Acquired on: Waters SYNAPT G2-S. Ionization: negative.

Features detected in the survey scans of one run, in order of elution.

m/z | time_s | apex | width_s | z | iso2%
529.121 | 337 | 5.6e3 | 32 | - | -
451.117 | 337 | 3.9e3 | 28 | - | -
341.111 | 337 | 3.4e3 | 17 | - | -
377.176 | 341 | 1.1e4 | 17 | 1 | -
243.122 | 341 | 1.1e4 | 17 | - | -
265.103 | 341 | 4.4e3 | 17 | - | -
387.186 | 341 | 3.8e3 | 13 | - | -
383.165 | 346 | 2.6e4 | 15 | 1 | -
385.145 | 346 | 1.0e4 | 20 | - | -
401.139 | 346 | 1.0e4 | 20 | 1 | -
375.160 | 346 | 3.3e3 | 45 | - | -
347.166 | 349 | 2.9e4 | 20 | 1 | -
427.153 | 349 | 2.3e4 | 29 | - | -
317.120 | 349 | 7.4e3 | 37 | - | -
287.146 | 353 | 9.8e3 | 24 | - | -
431.081 | 353 | 6.6e3 | 24 | - | -
471.191 | 353 | 6.5e3 | 16 | 1 | -
398.121 | 353 | 4.8e3 | 29 | 1 | -
433.078 | 353 | 4.3e3 | 24 | - | -
409.142 | 353 | 3.3e3 | 20 | - | -
450.169 | 358 | 7.0e4 | 20 | - | -
345.150 | 358 | 5.1e4 | 20 | - | -
411.195 | 358 | 4.4e4 | 22 | - | -
199.096 | 358 | 2.7e4 | 12 | - | -
449.194 | 358 | 1.6e4 | 20 | - | -
259.152 | 358 | 8.7e3 | 17 | - | -
413.137 | 358 | 5.4e3 | 20 | - | -
461.194 | 358 | 3.6e3 | 25 | - | -
479.183 | 358 | 3.5e3 | 82 | - | -
541.255 | 361 | 1.4e6 | 13 | 1 | 6
609.240 | 361 | 5.1e4 | 22 | 1 | -
413.210 | 361 | 2.7e4 | 17 | 1 | -
445.200 | 361 | 2.4e4 | 17 | 1 | -
407.185 | 361 | 1.9e4 | 20 | 1 | 25
281.100 | 361 | 1.8e4 | 29 | - | -
448.153 | 361 | 9.8e3 | 20 | - | -
245.137 | 361 | 8.3e3 | 25 | - | -
237.111 | 361 | 6.4e3 | 29 | - | -
363.197 | 361 | 5.6e3 | 17 | - | -
451.115 | 361 | 3.6e3 | 22 | - | -
381.132 | 361 | 3.6e3 | 12 | - | -
274.108 | 361 | 3.4e3 | 17 | - | -
383.148 | 366 | 1.5e5 | 13 | - | -
439.153 | 366 | 1.2e5 | 12 | - | -
201.112 | 366 | 4.9e4 | 17 | - | -
504.185 | 366 | 2.4e4 | 21 | - | -
297.130 | 366 | 1.8e4 | 17 | - | -
411.159 | 366 | 9.0e3 | 29 | 1 | -
223.094 | 366 | 7.3e3 | 25 | - | -
507.139 | 366 | 6.6e3 | 12 | - | -
455.147 | 366 | 6.5e3 | 17 | - | -
475.209 | 366 | 6.4e3 | 29 | 1 | -
336.144 | 366 | 5.8e3 | 17 | - | -
461.135 | 366 | 4.6e3 | 21 | - | -
425.137 | 366 | 4.5e3 | 22 | - | -
548.296 | 366 | 4.5e3 | 24 | - | -
139.112 | 366 | 4.1e3 | 17 | - | -
167.107 | 370 | 3.8e4 | 17 | - | -
377.176 | 370 | 3.0e4 | 17 | - | -
431.185 | 370 | 2.9e4 | 17 | 1 | -
537.223 | 370 | 2.1e4 | 25 | 1 | -
477.225 | 370 | 2.1e4 | 17 | 1 | -
363.161 | 370 | 2.0e4 | 29 | 1 | -
403.154 | 370 | 8.8e3 | 21 | 1 | -
361.145 | 370 | 8.5e3 | 24 | - | -
320.148 | 370 | 4.9e3 | 34 | - | -
246.072 | 370 | 4.8e3 | 24 | 2 | -
499.207 | 370 | 4.2e3 | 41 | - | -
257.173 | 370 | 4.1e3 | 17 | - | -
399.158 | 370 | 4.0e3 | 17 | - | -
462.169 | 375 | 9.0e4 | 12 | 1 | -
385.163 | 375 | 2.4e4 | 12 | 1 | -
357.096 | 375 | 2.0e4 | 33 | - | -
447.215 | 375 | 2.0e4 | 16 | 1 | -
253.142 | 375 | 1.8e4 | 16 | - | -
505.255 | 375 | 1.5e4 | 16 | - | -
267.121 | 375 | 1.1e4 | 16 | - | -
359.129 | 375 | 7.1e3 | 24 | - | -
239.090 | 375 | 6.6e3 | 16 | - | -
344.150 | 375 | 4.4e3 | 16 | - | -
211.096 | 375 | 3.9e3 | 16 | - | -
433.200 | 378 | 5.3e5 | 12 | 1 | -
213.112 | 378 | 3.8e5 | 12 | - | -
525.260 | 378 | 7.7e4 | 12 | 1 | -
455.182 | 378 | 4.2e4 | 12 | - | -
235.093 | 378 | 3.6e4 | 17 | - | -
431.221 | 378 | 3.4e4 | 25 | 1 | -
425.174 | 378 | 1.4e4 | 17 | 1 | -
483.250 | 378 | 1.1e4 | 29 | - | -
287.147 | 378 | 8.8e3 | 21 | - | -
229.142 | 378 | 5.5e3 | 17 | - | -
459.143 | 378 | 4.3e3 | 21 | - | -
415.155 | 378 | 3.6e3 | 17 | - | -
539.239 | 382 | 6.5e5 | 16 | 1 | -
387.160 | 382 | 1.2e5 | 16 | - | -
273.168 | 382 | 1.9e4 | 29 | 1 | -
169.122 | 382 | 1.4e4 | 16 | - | -
407.273 | 382 | 1.2e4 | 12 | - | -
405.170 | 382 | 1.1e4 | 16 | - | -
281.136 | 382 | 6.8e3 | 24 | - | -
